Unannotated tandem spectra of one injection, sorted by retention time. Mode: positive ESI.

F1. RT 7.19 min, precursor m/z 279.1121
strong (>30%): 171.044
medium (5-30%): 59.079 67.067 83.048 91.054 105.065 117.070 119.083 121.089 133.060 143.050 145.102 153.154 156.083 157.063 157.105 164.092 172.053 173.101 189.054 203.072 213.096

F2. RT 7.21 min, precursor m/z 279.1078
strong (>30%): 171.045
medium (5-30%): 79.052 83.050 105.070 115.052 143.052 145.065 145.097 149.059 163.086 172.042 189.052 189.078 203.065
weak (<5%): 77.053 107.084 109.063 121.065 133.060 139.077 173.098 176.103

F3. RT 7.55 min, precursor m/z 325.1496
strong (>30%): 147.079 163.075 191.070 209.081
medium (5-30%): 69.030 81.033 83.048 91.059 107.083 109.060 111.043 111.067 119.084 125.023 135.078 145.061 149.093 165.089 173.132 192.072 207.098 210.083

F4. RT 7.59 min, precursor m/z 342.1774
strong (>30%): 191.070 209.080
medium (5-30%): 83.049 119.086 145.068 147.078 163.076 192.074 210.082 247.129
weak (<5%): 109.064 111.043 125.022 135.081 149.094 165.087 173.062

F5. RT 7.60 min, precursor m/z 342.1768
strong (>30%): 191.070 209.080
medium (5-30%): 83.048 125.024 145.065 147.081 163.076 210.085 247.130
weak (<5%): 119.081 135.079 149.097 192.072

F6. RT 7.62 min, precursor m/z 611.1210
strong (>30%): 147.042
medium (5-30%): 148.046 303.051 309.095 326.021
weak (<5%): 107.050 147.124 202.129 304.053

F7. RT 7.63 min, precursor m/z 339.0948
strong (>30%): 177.053 191.072 209.077
medium (5-30%): 83.049 111.043 117.030 119.084 125.027 127.043 145.031 145.062 149.092 163.081 178.066 182.065 207.093 209.120 247.131 315.239
weak (<5%): 109.063 135.043 179.044

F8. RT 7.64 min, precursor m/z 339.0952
strong (>30%): 177.054 191.070 209.080
medium (5-30%): 83.048 111.046 125.024 145.027 145.064 147.083 149.065 149.097 163.077 173.054 181.118 207.091 227.098 247.134 260.148 263.151
weak (<5%): 85.034 146.034

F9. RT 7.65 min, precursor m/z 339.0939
strong (>30%): 145.026 177.054
medium (5-30%): 69.031 97.028 145.060 163.075 178.059 191.072 209.083
weak (<5%): 67.059 83.023 83.056 89.036 127.035 135.090 147.115 149.062 307.086

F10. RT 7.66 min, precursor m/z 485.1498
strong (>30%): 177.053
medium (5-30%): 71.048 83.050 85.027 129.054 130.062 145.026 148.061 178.059 179.072 180.065 231.062 257.179 287.075 305.221 339.098

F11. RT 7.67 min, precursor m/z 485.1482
strong (>30%): 85.029 177.054
medium (5-30%): 71.048 127.042 129.060 137.056 145.028 153.004 178.058 179.059 322.105 339.110

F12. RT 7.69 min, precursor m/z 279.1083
strong (>30%): 83.048 105.068 195.065
medium (5-30%): 79.053 93.072 101.030 105.033 106.074 121.064 124.048 133.069 149.059 149.088 149.121 161.085 163.072 176.112 177.052 178.067 179.072 196.068 199.112

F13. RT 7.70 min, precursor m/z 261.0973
strong (>30%): 105.068
medium (5-30%): 67.055 79.058 81.069 83.049 91.056 93.072 103.052 106.069 107.083 119.086 121.061 128.061 145.063 177.051 178.055 198.116 199.121

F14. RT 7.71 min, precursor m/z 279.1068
strong (>30%): 83.048 105.070 121.065 133.063 149.057 195.066
medium (5-30%): 67.054 79.053 91.053 93.072 95.052 97.028 103.052 105.035 107.088 123.043 123.081 133.102 139.039 147.077 159.042 177.056

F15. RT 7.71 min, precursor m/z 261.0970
strong (>30%): 105.069
medium (5-30%): 79.053 83.052 91.054 93.070 103.054 106.071 121.066 177.049 177.081 178.060
weak (<5%): 106.115 115.063 119.088 133.071 147.084 149.055 149.097 159.184 171.028 180.093 215.190

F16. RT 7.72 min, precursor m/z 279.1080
strong (>30%): 83.049 105.070 121.064 133.064 195.065
medium (5-30%): 67.054 77.036 79.054 91.054 93.069 95.047 103.052 105.035 106.071 123.044 123.079 131.044 147.083 149.059 159.045 163.036 177.055

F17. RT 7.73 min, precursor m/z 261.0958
strong (>30%): 105.070
medium (5-30%): 77.037 79.055 83.049 93.069 103.054 106.074 177.056
weak (<5%): 67.061 80.055 91.054 119.084 121.061 133.063 171.058 178.057

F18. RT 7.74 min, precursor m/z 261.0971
strong (>30%): 105.069
medium (5-30%): 79.054 83.050 93.067 106.072 171.048 177.054
weak (<5%): 91.052 103.052 107.082 119.085 121.065 178.062

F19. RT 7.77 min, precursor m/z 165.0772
strong (>30%): 79.054 81.068 91.053 119.084
medium (5-30%): 67.057 77.036 80.056 93.067 103.052 104.060 105.073 107.114 115.054 117.068 147.081

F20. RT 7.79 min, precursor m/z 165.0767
strong (>30%): 79.053 81.069 91.054
medium (5-30%): 65.037 66.049 77.039 78.050 80.057 92.055 93.068 103.054 104.060 105.040 105.070 117.071 119.084 120.084 131.048 147.078
weak (<5%): 67.055 106.079 132.055

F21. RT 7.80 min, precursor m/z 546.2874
strong (>30%): 83.049
medium (5-30%): 84.052 247.133 265.142 282.171
weak (<5%): 248.134

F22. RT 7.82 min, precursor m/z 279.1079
strong (>30%): 83.048 105.070
medium (5-30%): 79.053 83.012 91.056 93.070 95.050 97.026 105.037 106.073 121.065 131.054 133.061 149.059 161.056 177.056 195.064
weak (<5%): 107.051 111.043 123.076 159.048 178.055

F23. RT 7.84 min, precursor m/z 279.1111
strong (>30%): 83.049 105.070 195.065
medium (5-30%): 67.056 79.053 91.053 93.068 95.049 105.031 107.085 119.083 121.064 122.069 123.041 123.078 131.051 133.064 134.067 149.060 159.049 161.057 177.063

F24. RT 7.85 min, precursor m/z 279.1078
strong (>30%): 83.049 105.070 121.065 133.065 195.062
medium (5-30%): 67.055 77.036 79.052 93.071 95.046 105.035 106.073 107.047 107.085 123.039 124.047 131.048 134.070 149.059 151.071 177.055 178.059

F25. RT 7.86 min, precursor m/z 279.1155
strong (>30%): 83.048 105.070 133.063 195.064
medium (5-30%): 77.035 79.052 81.036 91.054 93.073 95.047 105.033 106.073 107.082 121.063 123.042 124.050 131.047 147.121 149.061 151.074 171.118 177.053

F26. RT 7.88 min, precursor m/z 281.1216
strong (>30%): 83.049
medium (5-30%): 79.055 91.053 93.069 97.026 105.031 105.069 133.062 139.039 149.063 177.049 195.065
weak (<5%): 84.056 94.072 106.076 117.069 119.088 121.068 145.065 149.094 151.069 161.057

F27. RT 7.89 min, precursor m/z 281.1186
strong (>30%): 83.049 105.069
medium (5-30%): 59.051 84.053 93.073 105.033 106.073 107.082 119.083 121.064 133.064 149.058 149.103 195.068
weak (<5%): 67.053 81.070 95.048 96.091 101.022 122.062 147.074 177.051

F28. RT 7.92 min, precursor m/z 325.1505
strong (>30%): 191.071 209.079
medium (5-30%): 83.053 105.073 111.044 119.085 125.022 135.079 145.065 147.078 149.093 163.075 173.056 192.072 210.092
weak (<5%): 93.070 112.079 117.070 120.083 121.063 178.106 247.140

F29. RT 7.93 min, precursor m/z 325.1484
strong (>30%): 191.070 209.082
medium (5-30%): 83.047 109.065 111.042 119.085 121.062 125.022 135.078 145.063 147.079 148.082 149.093 163.076 173.059 192.076 210.086
weak (<5%): 105.068 127.039 164.079 207.096 226.183

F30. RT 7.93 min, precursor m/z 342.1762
strong (>30%): 191.069 209.080
medium (5-30%): 111.044 145.063 147.078 163.074 210.087 247.135
weak (<5%): 83.048 119.085 125.024 192.073

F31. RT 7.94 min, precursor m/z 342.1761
strong (>30%): 191.070 209.081
medium (5-30%): 83.051 145.065 147.081 149.095 163.074 210.083
weak (<5%): 109.064 125.028 135.083 247.139

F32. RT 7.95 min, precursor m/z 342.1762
strong (>30%): 191.071 209.080
medium (5-30%): 125.024 145.067 147.078 163.075 192.075 210.082 247.133
weak (<5%): 83.049 111.046 119.085 135.078 149.094 207.098

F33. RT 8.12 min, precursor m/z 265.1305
strong (>30%): 83.049
medium (5-30%): 69.034 81.032 91.051 97.030 99.043 105.072 119.087 121.059 123.077 127.038 131.098 135.077 145.059 145.097 149.057 149.096 157.098
weak (<5%): 83.085 159.090 165.095 171.114

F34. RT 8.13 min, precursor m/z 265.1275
strong (>30%): 81.033 83.048
medium (5-30%): 79.054 81.068 84.052 91.056 93.074 95.086 97.030 99.041 107.083 118.078 119.084 121.071 127.038 135.073 145.060 147.082 149.095 163.070 173.057 183.111

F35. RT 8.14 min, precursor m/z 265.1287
strong (>30%): 81.034 83.049
medium (5-30%): 81.068 82.041 84.054 93.068 105.068 107.084 119.088 121.066 125.058 127.037 131.086 135.080 145.066 147.078 148.081 149.093 163.075 163.116 166.075 207.093

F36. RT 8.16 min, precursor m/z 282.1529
strong (>30%): 83.049 209.079 227.089
medium (5-30%): 81.033 91.055 93.071 99.042 105.068 107.085 109.025 117.068 127.038 135.076 145.064 147.075 151.070 163.079 169.049 173.058
weak (<5%): 107.051 111.045 125.027

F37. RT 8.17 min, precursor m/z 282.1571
strong (>30%): 83.049
medium (5-30%): 79.059 81.035 84.049 91.053 105.072 107.087 109.023 111.045 119.084 127.038 163.073 191.107 209.082 227.088
weak (<5%): 99.042 119.047 121.061 125.030 133.066 135.072 145.064

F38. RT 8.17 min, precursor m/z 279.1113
strong (>30%): 83.049
medium (5-30%): 77.035 79.054 84.050 91.051 93.070 97.027 105.069 107.085 119.043 119.082 123.041 125.060 133.062 135.046 137.022 143.079 149.058 151.073 172.122 205.052 209.076

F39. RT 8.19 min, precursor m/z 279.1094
strong (>30%): 83.049
medium (5-30%): 79.052 95.046 97.027 105.071 119.081 121.025 121.056 131.054 133.062 137.020 147.043 149.056 151.072 153.070 199.127 205.063
weak (<5%): 91.071 95.084 99.047 130.082 179.071

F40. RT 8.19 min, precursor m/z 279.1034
strong (>30%): 83.049
medium (5-30%): 79.053 85.059 91.054 93.070 97.028 105.069 107.084 111.042 121.031 121.064 123.040 133.063 135.040 137.025 147.038 153.052 157.099 171.124 177.051 205.047 209.082

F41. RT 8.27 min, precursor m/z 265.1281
strong (>30%): 83.048
medium (5-30%): 81.033 84.051 93.071 149.094
weak (<5%): 109.029 119.084 121.098 136.080 145.087 150.134 159.079 163.085 206.120

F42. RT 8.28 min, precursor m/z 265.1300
strong (>30%): 81.033 83.048
medium (5-30%): 93.070 107.084 119.087 127.039 145.064 149.096
weak (<5%): 82.038 84.053 91.053 109.026 135.080 147.077 149.057 163.072

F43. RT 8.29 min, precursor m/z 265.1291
strong (>30%): 81.033 83.049
medium (5-30%): 84.051 93.069 127.039 149.096
weak (<5%): 79.053 91.053 105.070 117.073 119.084 121.065 135.081 145.063 147.080 163.072

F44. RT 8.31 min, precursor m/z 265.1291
strong (>30%): 81.033 83.049
medium (5-30%): 84.052 93.069 117.069 127.038 145.063 149.095
weak (<5%): 82.037 91.054 105.069 107.083 109.027 119.086 121.063 131.084 135.082 149.059 163.073

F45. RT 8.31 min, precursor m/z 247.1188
strong (>30%): 83.049
medium (5-30%): 79.054 84.051 91.052 93.069 105.068 107.087 117.069 131.089 143.090 145.066 147.078 149.094 150.093 155.080 160.089 168.088 173.141 201.127
weak (<5%): 149.132 159.073 163.147

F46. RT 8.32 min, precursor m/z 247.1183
strong (>30%): 83.048
medium (5-30%): 91.054 93.067 105.069 107.085 117.068 119.087 121.063 131.085 141.070 145.066 145.100 149.095 159.077 168.093 183.116
weak (<5%): 79.053 84.053 135.077 143.087 159.113 201.125

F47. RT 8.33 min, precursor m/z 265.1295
strong (>30%): 81.033 83.049
medium (5-30%): 93.069 127.038 149.096
weak (<5%): 82.037 84.052 91.053 105.069 107.085 117.070 119.085 121.064 135.082 145.065 149.058 163.075

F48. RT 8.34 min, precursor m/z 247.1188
strong (>30%): 83.049
medium (5-30%): 79.052 91.053 105.070 107.084 117.067 119.083 121.065 131.084 135.081 145.062 147.079 149.096
weak (<5%): 81.067 93.073 95.084 111.046 143.084 145.104 155.084 168.091 169.100

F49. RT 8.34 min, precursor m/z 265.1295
strong (>30%): 81.033 83.049
medium (5-30%): 84.052 93.069 127.038 149.096
weak (<5%): 82.037 91.054 105.069 107.086 117.069 119.084 135.080 145.064 147.081 149.059

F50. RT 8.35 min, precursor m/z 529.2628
strong (>30%): 83.049 209.080 265.143
medium (5-30%): 123.117 127.038 147.080 149.095 163.076 165.090 167.106 191.069 210.084 219.136 227.090 247.132 266.147
weak (<5%): 84.052 119.086 167.069 201.125 229.122 248.136

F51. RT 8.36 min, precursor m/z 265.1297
strong (>30%): 81.033 83.048
medium (5-30%): 93.070 127.038 149.096
weak (<5%): 82.035 84.052 91.054 105.069 107.085 109.028 117.069 119.085 121.064 135.080 145.064 147.080 163.074

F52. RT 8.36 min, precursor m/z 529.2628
strong (>30%): 83.049 209.080 265.143
medium (5-30%): 123.116 127.039 147.080 149.095 163.074 165.091 167.105 191.069 219.138 227.090 247.133 266.146
weak (<5%): 84.052 119.085 167.070 201.126 210.083 229.123 248.136

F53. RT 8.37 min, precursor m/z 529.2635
strong (>30%): 83.049 209.080 265.143
medium (5-30%): 127.038 147.080 149.095 163.075 165.090 167.106 191.069 219.138 227.091 247.132 266.146
weak (<5%): 84.052 123.116 145.062 167.069 201.127 210.083 229.121 248.136

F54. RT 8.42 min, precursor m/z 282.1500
strong (>30%): 81.033 83.049
medium (5-30%): 84.051 127.040 149.096
weak (<5%): 82.036 93.069 135.080 145.062 147.080 163.073

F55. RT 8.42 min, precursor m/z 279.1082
strong (>30%): 83.048
medium (5-30%): 81.033 91.051 93.067 105.068 109.029 111.042 119.084 127.039 135.080 145.074 147.076 149.098 195.064
weak (<5%): 95.081 97.025 107.084 121.065 149.063 159.119 163.073 167.063

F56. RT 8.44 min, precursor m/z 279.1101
strong (>30%): 81.034 83.049
medium (5-30%): 67.022 69.032 83.012 84.046 91.056 93.070 95.048 95.086 97.027 105.066 117.069 121.064 127.039 133.063 135.081 149.058 149.100 163.078 177.046 195.062

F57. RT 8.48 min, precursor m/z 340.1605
strong (>30%): 83.048 163.075 191.071 209.079
medium (5-30%): 81.033 109.026 109.100 111.044 112.051 119.091 125.021 127.038 135.077 137.094 145.066 147.076 148.081 149.066 179.101 199.110 210.080 245.116

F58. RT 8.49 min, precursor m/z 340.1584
strong (>30%): 163.071 191.071 209.080
medium (5-30%): 81.033 83.049 107.088 111.041 117.062 119.085 125.024 127.041 135.079 137.092 145.066 147.081 192.069 210.078 245.115
weak (<5%): 69.033 123.078 146.068 199.118

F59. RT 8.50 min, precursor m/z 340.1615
strong (>30%): 163.073 191.069 209.079
medium (5-30%): 83.049 104.109 111.044 117.068 119.082 125.023 127.040 135.081 137.093 145.067 146.067 147.077 164.081 165.090 173.064 177.060 192.069 210.085 245.114

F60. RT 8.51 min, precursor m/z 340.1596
strong (>30%): 163.073 191.070 209.079
medium (5-30%): 83.049 104.107 111.043 117.069 119.084 121.061 125.024 135.088 145.063 147.081
weak (<5%): 127.039 149.098 164.083 165.094 173.059 177.056 192.077 210.084 246.111

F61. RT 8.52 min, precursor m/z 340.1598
strong (>30%): 191.069 209.080
medium (5-30%): 83.048 105.068 107.082 111.045 117.075 119.086 125.025 145.064 147.082 163.074 192.074 210.086
weak (<5%): 93.071 121.065 127.038 137.101 145.023 146.063 165.089 173.054

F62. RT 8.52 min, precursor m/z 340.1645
strong (>30%): 191.070 209.079
medium (5-30%): 83.049 104.104 107.084 111.044 119.085 125.023 127.039 135.080 145.066 147.081 163.077 192.077 210.081 210.111
weak (<5%): 91.055 105.069 117.065 137.099 165.093 211.088

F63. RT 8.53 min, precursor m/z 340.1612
strong (>30%): 191.070 209.079
medium (5-30%): 83.049 111.041 117.070 119.083 125.024 127.038 135.083 145.064 147.082 163.074 173.060 192.077 210.085
weak (<5%): 104.106 137.058 137.126 146.066 165.093 177.060 227.080

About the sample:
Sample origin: Eremophila occidens
Mass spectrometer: micrOTOF-Q II
Study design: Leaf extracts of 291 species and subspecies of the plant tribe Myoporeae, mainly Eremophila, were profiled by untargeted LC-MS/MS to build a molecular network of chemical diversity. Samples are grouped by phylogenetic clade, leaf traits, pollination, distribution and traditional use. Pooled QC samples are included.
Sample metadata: setting: eremean; phylogenetic clade: h10; material: leaf extract
Dataset: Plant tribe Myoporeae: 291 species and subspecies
